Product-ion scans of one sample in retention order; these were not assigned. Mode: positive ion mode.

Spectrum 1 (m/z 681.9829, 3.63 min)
* 681.9825 : 30
* 504.9145 : 21
* 497.2285 : 22
* 424.1942 : 19
* 287.0078 : 23
* 285.0108 : 50
* 283.1249 : 19
* 258.1349 : 28
* 240.1233 : 23
* 226.1118 : 28
* 216.1273 : 29
* 215.1309 : 25
* 213.0792 : 25
* 201.0769 : 21
* 185.0849 : 22
* 175.1100 : 21
* 160.0907 : 29
* 159.0861 : 100
* 156.0044 : 36
* 147.1078 : 24
* 143.0773 : 19
* 136.0715 : 24
* 130.0592 : 31
* 129.0981 : 93
* 120.0788 : 25
* 115.0837 : 22
* 110.0675 : 32
* 102.0519 : 25

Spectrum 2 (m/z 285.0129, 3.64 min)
* 285.0135 : 2
* 219.0366 : 2
* 191.9565 : 1
* 184.0690 : 2
* 158.0027 : 4
* 157.0089 : 5
* 156.0073 : 83
* 132.0095 : 4
* 130.0131 : 18
* 109.0446 : 7
* 108.0414 : 100
* 93.0502 : 3
* 92.0466 : 18

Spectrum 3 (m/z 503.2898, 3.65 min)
* 501.7661 : 15
* 387.1771 : 23
* 326.1531 : 14
* 312.1557 : 15
* 306.9276 : 21
* 244.1606 : 27
* 234.1405 : 24
* 226.1486 : 14
* 215.1293 : 24
* 213.0765 : 17
* 212.1306 : 14
* 197.1229 : 16
* 167.1095 : 14
* 159.1079 : 20
* 159.0882 : 50
* 155.0755 : 15
* 147.1083 : 48
* 143.1107 : 17
* 137.0735 : 14
* 136.0730 : 23
* 133.0820 : 100
* 130.0828 : 16
* 129.0989 : 36
* 126.0524 : 15
* 126.0300 : 14
* 110.0691 : 33
* 104.0513 : 15
* 102.0502 : 17

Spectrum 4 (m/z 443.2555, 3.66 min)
* 432.2376 : 33
* 414.2205 : 22
* 383.2018 : 18
* 382.2011 : 22
* 327.1903 : 21
* 299.1985 : 20
* 262.1313 : 35
* 242.1788 : 35
* 228.1265 : 24
* 212.0951 : 54
* 201.1186 : 19
* 200.1326 : 22
* 194.0857 : 26
* 185.0885 : 38
* 184.1051 : 27
* 173.1210 : 64
* 171.1100 : 26
* 167.0780 : 19
* 157.0938 : 18
* 152.0521 : 21
* 147.1085 : 23
* 143.1144 : 34
* 140.0675 : 88
* 136.0602 : 19
* 130.1011 : 17
* 130.0837 : 44
* 129.0992 : 100
* 110.0676 : 35

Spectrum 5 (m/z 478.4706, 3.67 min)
* 475.3128 : 14
* 391.1888 : 10
* 344.1150 : 12
* 267.0965 : 11
* 250.1099 : 14
* 244.1186 : 31
* 240.1273 : 14
* 231.1434 : 10
* 227.1148 : 16
* 226.1127 : 19
* 216.1292 : 11
* 215.1297 : 18
* 215.0907 : 13
* 213.0797 : 37
* 201.0762 : 11
* 197.1187 : 18
* 185.0846 : 19
* 156.0053 : 12
* 147.1072 : 14
* 143.0791 : 11
* 130.0991 : 13
* 130.0830 : 15
* 129.0977 : 100
* 127.0821 : 12
* 120.0766 : 18
* 112.0856 : 10
* 110.0647 : 19
* 104.0495 : 13

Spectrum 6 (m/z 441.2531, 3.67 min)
* 327.1900 : 27
* 299.1552 : 24
* 271.1058 : 21
* 269.1122 : 24
* 262.1263 : 23
* 257.1136 : 25
* 228.1241 : 32
* 219.0726 : 28
* 212.0921 : 29
* 209.0990 : 28
* 201.1139 : 26
* 199.1084 : 22
* 187.1048 : 25
* 184.1043 : 38
* 173.1221 : 55
* 171.1097 : 51
* 167.0768 : 33
* 157.0955 : 23
* 155.0712 : 33
* 147.1077 : 42
* 143.1135 : 43
* 143.0749 : 23
* 136.0688 : 24
* 129.0965 : 100
* 129.0567 : 21
* 120.0751 : 71
* 112.0833 : 23
* 110.0685 : 54

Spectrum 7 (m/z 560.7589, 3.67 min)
* 398.1751 : 11
* 373.1697 : 11
* 337.1397 : 14
* 258.1344 : 12
* 258.0991 : 16
* 245.0811 : 13
* 243.0880 : 14
* 240.1281 : 17
* 230.1391 : 13
* 230.1071 : 11
* 226.1118 : 24
* 219.0684 : 12
* 216.1246 : 19
* 215.1311 : 17
* 213.0780 : 22
* 208.0959 : 12
* 192.0739 : 13
* 185.1174 : 11
* 185.0883 : 30
* 183.1434 : 16
* 167.0745 : 12
* 166.0766 : 12
* 157.0941 : 11
* 136.0687 : 14
* 129.0979 : 100
* 129.0631 : 14
* 120.0771 : 16
* 102.0513 : 12

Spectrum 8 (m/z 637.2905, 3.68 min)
* 637.2985 : 18
* 626.3110 : 18
* 567.2896 : 24
* 514.2865 : 20
* 425.2311 : 22
* 354.1650 : 20
* 342.1621 : 19
* 298.1364 : 21
* 294.1018 : 19
* 256.1176 : 20
* 247.0631 : 18
* 244.1212 : 23
* 243.1159 : 18
* 237.0776 : 20
* 234.1406 : 23
* 227.1057 : 40
* 213.0775 : 35
* 201.1145 : 25
* 197.1285 : 24
* 173.1229 : 27
* 169.1302 : 22
* 166.0833 : 31
* 159.0849 : 34
* 155.0792 : 24
* 129.0981 : 100
* 126.0518 : 25
* 120.0777 : 19
* 110.0685 : 36

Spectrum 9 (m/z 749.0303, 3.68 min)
* 747.3585 : 10
* 699.8495 : 9
* 595.3068 : 11
* 594.7891 : 13
* 585.2325 : 12
* 533.2380 : 17
* 415.1472 : 10
* 387.1780 : 10
* 344.1114 : 8
* 318.1010 : 10
* 313.1696 : 16
* 298.1860 : 9
* 244.1192 : 12
* 243.1321 : 10
* 240.1278 : 19
* 240.0846 : 12
* 226.1489 : 11
* 226.1121 : 14
* 215.1325 : 20
* 213.1181 : 8
* 213.0800 : 29
* 185.0851 : 9
* 183.1392 : 12
* 130.0975 : 15
* 129.0978 : 100
* 129.0618 : 8
* 110.0668 : 9
* 102.0526 : 14

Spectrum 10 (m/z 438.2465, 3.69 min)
* 370.2027 : 16
* 337.1960 : 16
* 325.1833 : 22
* 310.1749 : 25
* 299.1699 : 27
* 266.1583 : 36
* 257.1239 : 29
* 248.1501 : 20
* 240.1011 : 15
* 228.1317 : 48
* 226.1534 : 18
* 209.1034 : 40
* 199.1421 : 28
* 192.0789 : 25
* 187.0867 : 24
* 186.0859 : 57
* 181.1094 : 41
* 171.1483 : 100
* 171.1112 : 39
* 169.0599 : 20
* 158.0900 : 21
* 157.0957 : 19
* 155.1149 : 19
* 143.1185 : 23
* 141.0631 : 22
* 129.1003 : 59
* 120.0802 : 21
* 110.0709 : 85

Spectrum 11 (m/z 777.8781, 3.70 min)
* 388.1487 : 8
* 387.1484 : 39
* 369.1343 : 7
* 357.1782 : 7
* 317.1145 : 16
* 316.1116 : 100
* 298.1001 : 7
* 288.1169 : 26
* 286.0990 : 11
* 262.0998 : 8
* 258.1055 : 10
* 246.0798 : 9
* 245.0742 : 34
* 244.0900 : 18
* 228.0677 : 8
* 227.0655 : 68
* 217.0801 : 10
* 215.1021 : 7
* 201.0844 : 11
* 189.0833 : 10
* 187.0702 : 11
* 173.0931 : 8
* 171.1117 : 9
* 159.0753 : 10
* 144.0655 : 9
* 143.1171 : 17
* 133.0595 : 29
* 129.1016 : 10

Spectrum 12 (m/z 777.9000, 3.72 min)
* 388.1627 : 11
* 387.1587 : 49
* 317.1225 : 22
* 316.1201 : 99
* 298.1089 : 10
* 288.1255 : 37
* 286.1483 : 8
* 286.1107 : 14
* 262.1085 : 8
* 258.1127 : 23
* 245.0820 : 52
* 244.0973 : 28
* 228.0750 : 11
* 227.0709 : 100
* 217.0868 : 16
* 215.1060 : 12
* 201.0911 : 13
* 199.0745 : 16
* 189.0909 : 17
* 187.0753 : 16
* 173.0967 : 10
* 171.1167 : 15
* 159.0798 : 15
* 143.1207 : 29
* 133.0631 : 40
* 129.1044 : 13
* 112.0427 : 8
* 102.0559 : 11

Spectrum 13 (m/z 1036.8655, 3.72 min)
* 1036.8573 : 27
* 1035.1923 : 6
* 1031.1942 : 8
* 993.1817 : 8
* 905.3331 : 7
* 622.0098 : 7
* 486.2348 : 12
* 474.2354 : 8
* 389.1537 : 9
* 388.1642 : 16
* 387.1580 : 100
* 369.1475 : 8
* 341.1497 : 7
* 331.2111 : 7
* 317.1206 : 17
* 316.1187 : 78
* 288.1234 : 24
* 262.1047 : 8
* 252.1453 : 8
* 245.0803 : 29
* 244.1226 : 8
* 244.0993 : 9
* 227.0723 : 18
* 215.1083 : 8
* 201.0896 : 8
* 173.0971 : 7
* 130.0513 : 8
* 112.0387 : 9

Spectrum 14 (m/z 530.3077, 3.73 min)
* 468.2221 : 27
* 466.2474 : 28
* 406.1972 : 32
* 393.2029 : 26
* 324.1456 : 25
* 310.1588 : 25
* 294.1532 : 38
* 240.1167 : 48
* 239.1210 : 65
* 223.1578 : 30
* 211.1171 : 28
* 200.1395 : 65
* 195.0926 : 75
* 187.1129 : 36
* 183.1522 : 33
* 178.0625 : 28
* 175.1214 : 30
* 173.1317 : 44
* 171.1180 : 29
* 167.0954 : 69
* 167.0647 : 28
* 157.0997 : 25
* 147.1152 : 38
* 143.0901 : 32
* 141.1047 : 34
* 129.1047 : 66
* 120.0833 : 31
* 110.0741 : 100

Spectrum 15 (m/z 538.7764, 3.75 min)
* 475.3248 : 11
* 415.1619 : 11
* 391.1898 : 12
* 344.2268 : 9
* 344.1255 : 13
* 260.1934 : 7
* 244.1282 : 19
* 240.1335 : 18
* 226.1157 : 28
* 215.1359 : 24
* 213.0854 : 25
* 209.0947 : 7
* 201.0859 : 8
* 185.0926 : 7
* 180.1097 : 8
* 173.0903 : 13
* 171.0712 : 9
* 159.0907 : 7
* 157.0948 : 8
* 147.1120 : 9
* 139.0846 : 9
* 130.1032 : 11
* 130.0859 : 13
* 129.1014 : 100
* 120.0787 : 10
* 110.0698 : 7
* 104.0524 : 15
* 102.0532 : 17

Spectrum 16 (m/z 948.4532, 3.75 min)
* 948.4674 : 8
* 700.3264 : 7
* 502.1715 : 4
* 487.2177 : 6
* 486.2119 : 13
* 389.1527 : 4
* 388.1505 : 15
* 387.1480 : 66
* 369.1373 : 5
* 341.1442 : 5
* 318.1146 : 4
* 317.1146 : 15
* 316.1113 : 100
* 302.1458 : 4
* 301.1501 : 18
* 288.1161 : 20
* 286.1024 : 7
* 258.1065 : 6
* 245.0759 : 22
* 240.1318 : 4
* 228.0645 : 4
* 227.0642 : 28
* 217.0800 : 6
* 187.0702 : 11
* 171.1107 : 4
* 169.0948 : 4
* 159.0764 : 5
* 133.0584 : 4

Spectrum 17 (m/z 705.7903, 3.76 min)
* 591.2965 : 9
* 569.2510 : 18
* 530.1828 : 10
* 379.1641 : 8
* 370.2757 : 8
* 344.1211 : 7
* 327.2007 : 8
* 254.1474 : 7
* 244.1277 : 27
* 240.1320 : 18
* 230.1481 : 12
* 230.1130 : 7
* 226.1174 : 27
* 215.1334 : 11
* 213.0849 : 17
* 209.0902 : 11
* 207.1115 : 20
* 187.0694 : 14
* 185.1263 : 7
* 185.0915 : 10
* 171.1129 : 9
* 159.0740 : 9
* 141.0655 : 7
* 130.1062 : 8
* 129.1012 : 100
* 120.0808 : 20
* 114.0546 : 7
* 102.0531 : 12

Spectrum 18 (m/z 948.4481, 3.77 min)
* 948.4465 : 6
* 943.4127 : 4
* 814.3643 : 5
* 700.3271 : 5
* 487.2138 : 4
* 486.2094 : 11
* 388.1483 : 12
* 387.1436 : 61
* 369.1357 : 5
* 317.1123 : 14
* 316.1082 : 100
* 301.1428 : 18
* 298.0966 : 5
* 289.1187 : 4
* 288.1131 : 25
* 286.0974 : 6
* 258.1036 : 7
* 246.0774 : 4
* 245.0728 : 26
* 228.0665 : 4
* 227.0625 : 34
* 217.0789 : 5
* 189.0844 : 6
* 187.0689 : 8
* 169.0941 : 4
* 143.1157 : 8
* 133.0586 : 6
* 129.1001 : 7

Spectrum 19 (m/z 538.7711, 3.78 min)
* 373.1657 : 12
* 344.1208 : 20
* 260.1905 : 13
* 258.1396 : 16
* 250.1162 : 10
* 244.1257 : 35
* 243.1285 : 13
* 240.1307 : 23
* 227.1211 : 12
* 226.1149 : 33
* 222.1148 : 11
* 219.0766 : 12
* 215.1365 : 11
* 215.1123 : 11
* 213.0830 : 30
* 209.0840 : 14
* 201.0813 : 10
* 199.1091 : 16
* 197.1615 : 14
* 147.1090 : 22
* 136.0721 : 12
* 130.0851 : 16
* 130.0654 : 17
* 129.0996 : 100
* 120.0794 : 37
* 112.0755 : 10
* 110.0670 : 16
* 102.0526 : 15

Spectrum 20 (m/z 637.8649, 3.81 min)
* 587.3276 : 31
* 585.3312 : 24
* 488.2702 : 65
* 440.2421 : 36
* 439.7510 : 94
* 425.7494 : 26
* 398.2375 : 27
* 397.2437 : 86
* 391.7170 : 48
* 391.2179 : 90
* 377.7274 : 24
* 358.2203 : 54
* 355.1929 : 25
* 343.1960 : 26
* 342.6915 : 100
* 329.1885 : 24
* 328.7004 : 45
* 325.2043 : 26
* 310.1923 : 34
* 309.6865 : 71
* 300.2000 : 28
* 261.1632 : 24
* 227.1053 : 30
* 226.1600 : 26
* 195.1148 : 29
* 136.0792 : 34
* 129.1022 : 82
* 110.0724 : 32

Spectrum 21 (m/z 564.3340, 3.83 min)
* 492.2838 : 42
* 399.1446 : 20
* 363.1918 : 20
* 283.1665 : 23
* 248.1464 : 23
* 229.1061 : 23
* 227.0967 : 21
* 224.0894 : 24
* 221.1253 : 20
* 213.0781 : 37
* 209.0812 : 20
* 207.1117 : 20
* 201.1155 : 27
* 177.1045 : 29
* 175.1134 : 21
* 167.1101 : 23
* 159.0844 : 21
* 158.0838 : 19
* 155.0764 : 31
* 140.0641 : 20
* 138.0586 : 21
* 136.0718 : 47
* 136.0555 : 37
* 134.0875 : 20
* 133.0820 : 100
* 130.0813 : 26
* 129.0979 : 76
* 120.0776 : 26

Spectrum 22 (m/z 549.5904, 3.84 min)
* 495.2350 : 22
* 490.2440 : 55
* 394.1913 : 30
* 361.2029 : 30
* 326.1764 : 28
* 325.1718 : 31
* 262.1416 : 24
* 245.1145 : 29
* 227.1070 : 23
* 226.1108 : 100
* 215.1309 : 34
* 213.1557 : 22
* 201.1154 : 41
* 199.1017 : 23
* 198.1183 : 35
* 187.1390 : 25
* 187.1003 : 25
* 185.1563 : 44
* 183.1057 : 30
* 175.1132 : 27
* 171.1051 : 31
* 159.1076 : 23
* 158.0799 : 39
* 141.0576 : 27
* 136.0717 : 25
* 129.0986 : 64
* 120.0765 : 40
* 110.0661 : 33

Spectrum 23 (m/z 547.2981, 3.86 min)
* 491.2454 : 39
* 490.2435 : 84
* 453.2633 : 61
* 450.7435 : 23
* 361.2073 : 50
* 344.1721 : 36
* 325.1758 : 58
* 311.1765 : 24
* 245.1116 : 29
* 229.1119 : 45
* 226.1110 : 100
* 216.0897 : 24
* 201.1173 : 60
* 199.0998 : 30
* 198.1176 : 36
* 187.1348 : 29
* 186.1147 : 35
* 185.1582 : 25
* 181.0905 : 28
* 175.1136 : 77
* 171.1077 : 52
* 158.0879 : 33
* 136.0714 : 22
* 129.0963 : 93
* 127.0818 : 33
* 120.0757 : 45
* 115.0816 : 35
* 102.0515 : 27

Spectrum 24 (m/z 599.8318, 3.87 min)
* 599.8364 : 71
* 564.3076 : 23
* 527.2830 : 20
* 515.2746 : 20
* 441.7496 : 47
* 441.2590 : 34
* 322.1700 : 23
* 298.1621 : 37
* 285.1500 : 20
* 272.1654 : 37
* 258.1024 : 19
* 245.1131 : 28
* 217.1242 : 29
* 217.0769 : 22
* 209.0940 : 26
* 201.1170 : 24
* 198.0780 : 20
* 197.1220 : 22
* 195.1085 : 27
* 187.0672 : 20
* 185.0846 : 21
* 171.1045 : 44
* 155.0760 : 19
* 143.1138 : 38
* 129.0988 : 58
* 120.0755 : 100
* 110.0683 : 25
* 102.0504 : 24

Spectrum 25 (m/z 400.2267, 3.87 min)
* 394.2094 : 8
* 392.7274 : 16
* 349.2181 : 9
* 329.1802 : 8
* 298.1637 : 9
* 296.1605 : 8
* 272.1619 : 24
* 255.1380 : 36
* 217.1253 : 8
* 212.1325 : 13
* 201.1181 : 18
* 197.0962 : 15
* 185.0857 : 23
* 175.1138 : 17
* 173.1213 : 31
* 172.1006 : 10
* 171.1053 : 16
* 167.0754 : 13
* 158.0890 : 9
* 157.0928 : 33
* 143.1129 : 63
* 140.0768 : 12
* 121.0790 : 15
* 120.0768 : 100
* 116.0663 : 7
* 115.0824 : 14
* 112.0841 : 8
* 103.0504 : 11

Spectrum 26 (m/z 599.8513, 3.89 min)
* 599.8592 : 44
* 526.2917 : 45
* 492.7908 : 44
* 492.2962 : 63
* 441.2732 : 69
* 379.7192 : 54
* 379.2219 : 73
* 326.1710 : 42
* 234.1243 : 55
* 217.0833 : 41
* 215.1447 : 43
* 201.1238 : 82
* 200.1359 : 39
* 197.1253 : 40
* 187.0789 : 47
* 185.0908 : 48
* 175.1193 : 69
* 175.0809 : 44
* 171.1134 : 55
* 155.0788 : 39
* 143.1192 : 94
* 141.0651 : 42
* 136.0777 : 52
* 129.1014 : 98
* 127.0899 : 41
* 120.0795 : 89
* 110.0732 : 100
* 102.0541 : 42

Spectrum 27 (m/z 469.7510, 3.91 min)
* 393.2239 : 24
* 375.2259 : 12
* 365.2251 : 13
* 336.1658 : 12
* 322.1896 : 14
* 308.1708 : 24
* 281.1447 : 14
* 280.1406 : 85
* 263.1415 : 12
* 262.1346 : 35
* 251.1528 : 12
* 237.1334 : 20
* 223.1553 : 22
* 211.1371 : 12
* 209.1030 : 28
* 187.1132 : 12
* 181.1061 : 16
* 176.1081 : 15
* 173.1268 : 16
* 169.0971 : 31
* 166.0590 : 14
* 147.1148 : 18
* 141.1015 : 25
* 136.0815 : 15
* 130.0867 : 13
* 129.1026 : 36
* 120.0812 : 84
* 110.0717 : 100

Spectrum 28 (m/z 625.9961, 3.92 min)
* 624.0355 : 23
* 623.0323 : 100
* 622.0305 : 19
* 559.0115 : 5
* 541.0093 : 11
* 540.0095 : 9
* 477.9916 : 4
* 456.9860 : 4
* 414.9868 : 4
* 413.9771 : 4
* 393.9702 : 5
* 342.1410 : 4
* 331.9544 : 7
* 296.1293 : 5
* 281.1432 : 5
* 280.1416 : 12
* 262.1350 : 4
* 215.1018 : 4
* 214.1564 : 6
* 212.0994 : 4
* 187.1415 : 4
* 181.1011 : 5
* 169.0970 : 8
* 147.1099 : 6
* 136.0755 : 12
* 129.1029 : 12
* 120.0823 : 6
* 110.0722 : 9

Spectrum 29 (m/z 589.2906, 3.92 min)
* 358.1709 : 28
* 262.1374 : 26
* 256.1295 : 42
* 245.0731 : 26
* 243.1342 : 30
* 226.1185 : 44
* 213.0853 : 31
* 211.1477 : 27
* 207.1183 : 26
* 201.1211 : 38
* 189.0893 : 35
* 185.0901 : 28
* 183.1555 : 31
* 181.1007 : 27
* 175.1186 : 39
* 173.1275 : 37
* 169.0984 : 37
* 169.0582 : 28
* 159.0903 : 25
* 155.0813 : 37
* 143.0798 : 29
* 136.0737 : 39
* 133.0881 : 29
* 129.1012 : 100
* 127.0536 : 28
* 120.0800 : 36
* 110.0735 : 43
* 104.0528 : 28

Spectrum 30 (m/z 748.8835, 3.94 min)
* 728.9250 : 18
* 728.4178 : 16
* 628.2592 : 18
* 368.1177 : 24
* 328.2208 : 50
* 244.1272 : 15
* 244.0941 : 23
* 229.1192 : 21
* 227.1747 : 19
* 227.1031 : 16
* 216.1434 : 32
* 216.0944 : 17
* 215.1402 : 81
* 213.0909 : 16
* 199.1785 : 23
* 199.0694 : 23
* 188.1492 : 24
* 187.1438 : 100
* 185.0954 : 17
* 173.1273 : 21
* 171.0742 : 19
* 148.0604 : 28
* 136.0784 : 40
* 129.1017 : 76
* 126.0599 : 16
* 120.0798 : 17
* 110.0724 : 38
* 102.0568 : 30

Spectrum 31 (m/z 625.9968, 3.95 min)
* 624.0330 : 48
* 623.0298 : 100
* 622.0249 : 19
* 559.0206 : 8
* 542.0089 : 9
* 541.2969 : 5
* 541.0114 : 13
* 540.0078 : 7
* 478.9888 : 7
* 477.9823 : 7
* 476.9946 : 7
* 456.9835 : 5
* 423.2258 : 5
* 395.9796 : 5
* 393.9724 : 7
* 369.2147 : 4
* 353.9531 : 5
* 352.9488 : 5
* 331.9533 : 5
* 268.1639 : 5
* 215.1376 : 7
* 169.1340 : 6
* 155.0810 : 4
* 145.0663 : 4
* 136.0748 : 6
* 129.1021 : 9
* 120.0821 : 7
* 110.0701 : 7

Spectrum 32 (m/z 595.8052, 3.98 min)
* 474.2126 : 20
* 468.2558 : 20
* 398.1824 : 21
* 379.2158 : 21
* 368.1109 : 21
* 284.1179 : 21
* 276.1673 : 20
* 261.1415 : 22
* 244.1294 : 20
* 243.1292 : 25
* 227.1009 : 21
* 215.1367 : 31
* 215.1065 : 21
* 213.0867 : 24
* 188.1435 : 23
* 187.1395 : 100
* 187.1053 : 42
* 185.0915 : 28
* 173.1271 : 42
* 159.1118 : 50
* 157.0978 : 31
* 144.0828 : 20
* 143.0844 : 22
* 129.1015 : 88
* 121.0803 : 21
* 120.0833 : 49
* 110.0703 : 31
* 102.0558 : 20

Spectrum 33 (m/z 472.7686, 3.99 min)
* 428.2647 : 100
* 314.1812 : 35
* 259.1754 : 31
* 251.1499 : 30
* 248.1405 : 23
* 242.1539 : 27
* 232.1417 : 29
* 231.1144 : 31
* 230.1290 : 26
* 229.1179 : 23
* 226.1603 : 23
* 217.1289 : 30
* 201.1227 : 29
* 198.1376 : 21
* 197.1296 : 41
* 187.1431 : 34
* 187.0723 : 22
* 185.0923 : 25
* 175.1189 : 68
* 173.1302 : 22
* 171.1154 : 27
* 169.1334 : 55
* 158.0898 : 29
* 156.0751 : 25
* 144.1174 : 22
* 129.1019 : 61
* 120.0802 : 61
* 110.0718 : 47

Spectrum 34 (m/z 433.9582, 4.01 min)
* 400.1559 : 14
* 344.1524 : 8
* 285.1293 : 13
* 284.1341 : 9
* 283.1424 : 12
* 264.0968 : 8
* 263.0967 : 8
* 257.1334 : 12
* 236.1163 : 9
* 235.1136 : 32
* 225.0943 : 11
* 212.1145 : 9
* 207.1211 : 11
* 200.1011 : 14
* 198.0822 : 10
* 182.1300 : 9
* 166.0592 : 19
* 162.0972 : 10
* 147.1088 : 10
* 137.0749 : 18
* 136.0725 : 100
* 129.1017 : 20
* 121.0810 : 11
* 120.0788 : 51
* 119.0461 : 16
* 111.0719 : 8
* 110.0690 : 74
* 91.0504 : 18

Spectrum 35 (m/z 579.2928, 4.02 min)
* 480.7166 : 20
* 473.2717 : 20
* 472.2678 : 46
* 369.1365 : 31
* 302.1207 : 31
* 284.1499 : 20
* 283.1372 : 31
* 235.1126 : 52
* 228.1643 : 20
* 226.1502 : 100
* 215.0991 : 50
* 207.1179 : 35
* 201.1191 : 30
* 195.0851 : 20
* 187.1020 : 35
* 175.1150 : 20
* 173.1245 : 28
* 173.0546 : 19
* 166.0572 : 46
* 159.0855 : 19
* 147.1095 : 35
* 136.0736 : 98
* 130.0844 : 21
* 130.0680 : 22
* 129.1005 : 85
* 120.0787 : 27
* 119.0487 : 22
* 110.0693 : 79

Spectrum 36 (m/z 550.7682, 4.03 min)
* 548.2380 : 26
* 498.7520 : 27
* 442.1953 : 28
* 434.2332 : 29
* 229.1113 : 30
* 227.0982 : 32
* 227.0628 : 25
* 217.0732 : 26
* 215.1376 : 32
* 215.0941 : 34
* 213.0826 : 75
* 202.1096 : 32
* 201.1200 : 50
* 199.1046 : 29
* 191.0827 : 43
* 187.1050 : 67
* 187.0686 : 31
* 168.0882 : 34
* 159.1044 : 29
* 155.0780 : 35
* 145.0612 : 27
* 143.0811 : 69
* 136.0704 : 27
* 130.0868 : 32
* 129.0993 : 100
* 120.0793 : 33
* 110.0672 : 53
* 104.0490 : 31

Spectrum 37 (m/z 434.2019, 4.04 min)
* 423.1865 : 10
* 407.1998 : 9
* 382.1394 : 16
* 285.1251 : 20
* 283.1303 : 19
* 282.1102 : 10
* 257.1300 : 23
* 235.1080 : 35
* 233.1128 : 9
* 225.0917 : 11
* 213.0825 : 13
* 207.1168 : 24
* 205.0950 : 9
* 201.1160 : 13
* 200.1304 : 8
* 167.0818 : 10
* 166.0535 : 13
* 162.0951 : 27
* 158.0844 : 10
* 147.1071 : 11
* 137.0759 : 24
* 136.0710 : 100
* 129.0957 : 21
* 120.0768 : 47
* 111.0685 : 15
* 110.0673 : 77
* 93.0387 : 15
* 91.0505 : 14

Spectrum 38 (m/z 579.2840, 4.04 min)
* 513.2230 : 22
* 472.2602 : 24
* 387.1358 : 22
* 344.1840 : 22
* 325.2112 : 23
* 284.1118 : 20
* 283.1303 : 54
* 272.1145 : 21
* 257.1315 : 20
* 235.1066 : 39
* 227.1541 : 28
* 226.1470 : 67
* 216.0900 : 20
* 215.1304 : 31
* 215.0972 : 25
* 204.1253 : 30
* 187.1024 : 50
* 183.1414 : 26
* 181.0855 : 20
* 175.1114 : 21
* 173.1174 : 21
* 166.0530 : 50
* 145.0960 : 19
* 137.0748 : 27
* 136.0705 : 56
* 129.0977 : 72
* 120.0774 : 74
* 110.0674 : 100

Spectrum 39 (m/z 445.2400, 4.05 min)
* 330.1172 : 31
* 325.2184 : 25
* 283.1634 : 18
* 239.1138 : 23
* 237.1282 : 22
* 234.1127 : 23
* 215.1312 : 20
* 215.0935 : 20
* 213.0793 : 37
* 210.0932 : 18
* 201.1148 : 18
* 200.1246 : 23
* 197.1238 : 27
* 187.1030 : 18
* 185.0861 : 17
* 183.1425 : 24
* 175.1116 : 24
* 167.0733 : 20
* 155.0741 : 24
* 147.1083 : 24
* 141.0985 : 27
* 136.0703 : 23
* 130.0804 : 46
* 130.0628 : 31
* 129.0971 : 100
* 127.0789 : 18
* 120.0760 : 36
* 110.0665 : 57

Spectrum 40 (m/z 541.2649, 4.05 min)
* 525.2446 : 34
* 425.2278 : 30
* 369.1560 : 30
* 326.1680 : 30
* 297.1806 : 28
* 287.1198 : 59
* 258.0929 : 57
* 255.1351 : 61
* 231.1156 : 33
* 226.1466 : 34
* 215.1292 : 35
* 212.0976 : 36
* 201.1148 : 28
* 187.0659 : 67
* 183.1006 : 27
* 175.1121 : 42
* 173.1251 : 34
* 159.0717 : 41
* 157.1271 : 35
* 157.0989 : 31
* 141.0576 : 35
* 136.0738 : 34
* 129.0979 : 98
* 127.0842 : 38
* 120.0769 : 41
* 116.0646 : 48
* 115.0804 : 26
* 110.0671 : 100

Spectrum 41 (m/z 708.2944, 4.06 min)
* 708.3034 : 36
* 659.3318 : 34
* 498.2419 : 33
* 488.2068 : 30
* 434.2140 : 30
* 415.1929 : 28
* 400.2027 : 33
* 371.1412 : 29
* 344.1439 : 36
* 328.1407 : 31
* 312.1512 : 27
* 300.1095 : 28
* 299.1217 : 28
* 245.1667 : 27
* 231.0866 : 31
* 230.1264 : 30
* 226.1139 : 54
* 221.1165 : 38
* 187.0842 : 30
* 176.0991 : 54
* 169.1311 : 57
* 166.0501 : 28
* 152.0494 : 31
* 129.0967 : 100
* 129.0620 : 38
* 121.0789 : 28
* 120.0758 : 83
* 110.0692 : 44

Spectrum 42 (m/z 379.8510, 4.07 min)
* 288.1299 : 10
* 270.1785 : 10
* 264.1379 : 10
* 243.0698 : 12
* 231.1399 : 13
* 229.0514 : 17
* 227.0957 : 43
* 225.0975 : 16
* 213.0976 : 12
* 201.1313 : 12
* 200.1315 : 28
* 199.1008 : 17
* 185.0887 : 22
* 184.0290 : 10
* 183.1035 : 16
* 173.0654 : 15
* 167.0766 : 27
* 155.1149 : 16
* 147.1093 : 33
* 141.0957 : 14
* 130.0797 : 26
* 129.0979 : 100
* 121.0795 : 11
* 120.0767 : 94
* 104.0487 : 27
* 103.0507 : 21
* 102.0490 : 12
* 98.0170 : 14

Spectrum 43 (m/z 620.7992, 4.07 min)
* 557.9956 : 28
* 540.9875 : 12
* 539.9866 : 100
* 493.9903 : 5
* 478.9729 : 7
* 477.9703 : 46
* 475.9760 : 28
* 457.9669 : 5
* 455.9709 : 21
* 416.9515 : 6
* 415.9553 : 15
* 414.9460 : 5
* 413.9608 : 13
* 398.1897 : 9
* 393.9558 : 22
* 353.9388 : 6
* 351.9478 : 9
* 331.9420 : 14
* 327.1528 : 13
* 311.9370 : 5
* 291.9279 : 8
* 289.9948 : 5
* 289.9316 : 9
* 269.9264 : 5
* 256.1194 : 18
* 228.1253 : 6
* 185.0863 : 13
* 129.0972 : 6

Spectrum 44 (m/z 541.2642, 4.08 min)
* 509.2520 : 31
* 385.1937 : 35
* 326.1675 : 56
* 316.1899 : 31
* 310.1657 : 41
* 270.1474 : 34
* 270.0941 : 56
* 231.0989 : 46
* 229.1124 : 44
* 227.1012 : 33
* 215.1341 : 40
* 213.0807 : 61
* 202.1159 : 31
* 201.1174 : 41
* 197.1180 : 39
* 189.0816 : 35
* 187.1376 : 35
* 187.1021 : 43
* 187.0701 : 47
* 186.1171 : 45
* 185.0841 : 30
* 183.1423 : 39
* 159.0833 : 33
* 136.0682 : 41
* 130.1000 : 32
* 129.0974 : 66
* 110.0666 : 100
* 102.0525 : 51

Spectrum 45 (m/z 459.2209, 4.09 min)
* 400.1527 : 11
* 285.1295 : 10
* 283.1396 : 11
* 282.1149 : 8
* 257.1344 : 15
* 246.1762 : 8
* 238.1208 : 7
* 237.1192 : 42
* 236.1169 : 6
* 235.1145 : 33
* 225.0939 : 9
* 212.1133 : 10
* 207.1203 : 15
* 200.0993 : 7
* 195.0843 : 8
* 192.0978 : 12
* 174.0881 : 11
* 166.0581 : 18
* 162.0991 : 10
* 147.1096 : 11
* 137.0769 : 10
* 136.0734 : 87
* 130.0838 : 13
* 129.1002 : 8
* 120.0785 : 46
* 119.0469 : 8
* 110.0697 : 100
* 101.0686 : 6

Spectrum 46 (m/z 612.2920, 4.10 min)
* 610.2920 : 5
* 589.3168 : 8
* 532.2965 : 5
* 497.2038 : 6
* 382.1786 : 7
* 363.6884 : 7
* 285.1307 : 7
* 266.1158 : 5
* 265.1130 : 30
* 257.1360 : 7
* 246.1789 : 8
* 238.1226 : 14
* 237.1190 : 100
* 236.1167 : 6
* 235.1145 : 31
* 207.1198 : 12
* 193.0960 : 7
* 192.0976 : 8
* 174.0884 : 5
* 166.0590 : 13
* 162.0999 : 6
* 147.1098 : 9
* 136.0734 : 20
* 130.0835 : 7
* 129.1006 : 7
* 120.0787 : 16
* 110.0693 : 32
* 101.0688 : 7

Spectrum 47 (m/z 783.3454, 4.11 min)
* 783.3466 : 23
* 670.3114 : 10
* 664.3345 : 11
* 619.2614 : 15
* 530.1846 : 13
* 496.2350 : 16
* 344.1177 : 11
* 340.1790 : 10
* 262.1349 : 19
* 247.0723 : 10
* 245.1071 : 13
* 244.1238 : 50
* 229.1306 : 11
* 226.1154 : 44
* 213.0833 : 11
* 209.0901 : 15
* 198.1171 : 10
* 187.0719 : 14
* 167.0804 : 10
* 150.0511 : 10
* 147.1129 : 19
* 146.1189 : 12
* 130.1043 : 15
* 130.0840 : 20
* 129.0999 : 100
* 126.0486 : 11
* 120.0782 : 20
* 110.0711 : 11

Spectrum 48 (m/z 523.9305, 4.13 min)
* 444.2717 : 25
* 387.1614 : 23
* 267.1331 : 26
* 235.1109 : 23
* 229.0911 : 26
* 217.1326 : 23
* 213.0912 : 24
* 201.1253 : 27
* 200.1355 : 38
* 199.1085 : 25
* 190.0955 : 22
* 187.1061 : 38
* 186.1245 : 34
* 175.1197 : 35
* 173.1305 : 31
* 159.0923 : 42
* 155.0813 : 26
* 147.1144 : 28
* 143.1218 : 35
* 137.0753 : 27
* 136.0741 : 50
* 130.0647 : 26
* 129.1012 : 100
* 127.1207 : 24
* 120.0790 : 41
* 115.0876 : 24
* 110.0714 : 30
* 102.0526 : 23

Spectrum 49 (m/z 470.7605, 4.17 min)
* 447.2640 : 5
* 446.2586 : 21
* 428.2505 : 4
* 410.2375 : 4
* 359.1936 : 5
* 349.2087 : 10
* 330.1825 : 5
* 314.1502 : 3
* 300.1581 : 3
* 282.1445 : 8
* 261.1601 : 3
* 248.1610 : 19
* 235.1085 : 4
* 234.1683 : 4
* 233.1656 : 23
* 230.1494 : 7
* 207.1131 : 12
* 201.1238 : 4
* 199.1075 : 8
* 185.0918 : 4
* 181.0970 : 11
* 171.1126 : 8
* 147.1127 : 12
* 130.0862 : 4
* 129.1029 : 9
* 121.0842 : 9
* 120.0809 : 100
* 103.0532 : 6

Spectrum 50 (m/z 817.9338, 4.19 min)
* 612.3310 : 52
* 492.7697 : 20
* 444.2500 : 38
* 431.1794 : 22
* 413.1650 : 63
* 360.1454 : 46
* 343.1348 : 30
* 342.1277 : 100
* 316.1085 : 20
* 312.1716 : 20
* 294.1886 : 34
* 288.1226 : 20
* 282.1790 : 22
* 241.0845 : 21
* 213.0871 : 32
* 211.1451 : 32
* 199.1082 : 20
* 187.0804 : 20
* 183.1504 : 35
* 183.0791 : 23
* 171.1108 : 24
* 167.0896 : 20
* 141.1030 : 21
* 136.0744 : 28
* 130.0517 : 28
* 129.1034 : 28
* 120.0835 : 19
* 110.0707 : 32

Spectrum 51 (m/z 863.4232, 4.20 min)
* 737.3761 : 8
* 622.0190 : 10
* 607.3063 : 9
* 554.2883 : 11
* 552.2900 : 14
* 453.2353 : 14
* 373.1973 : 23
* 342.2072 : 11
* 337.1847 : 8
* 328.1809 : 11
* 325.1772 : 12
* 285.1029 : 8
* 273.1568 : 11
* 272.1522 : 25
* 254.1424 : 8
* 243.1020 : 13
* 242.0883 : 8
* 226.0803 : 8
* 212.0998 : 10
* 201.1180 : 53
* 195.1082 : 8
* 183.1425 : 24
* 181.0551 : 10
* 174.1234 : 10
* 173.1234 : 100
* 173.0873 : 10
* 129.0972 : 12
* 110.0680 : 12

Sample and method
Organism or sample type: Homo sapiens
Mass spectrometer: maXis
Method: aqueous extract, maXis
Material: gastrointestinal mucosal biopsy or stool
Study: Human dataset
Tags: Human, Gastrointestinal tract
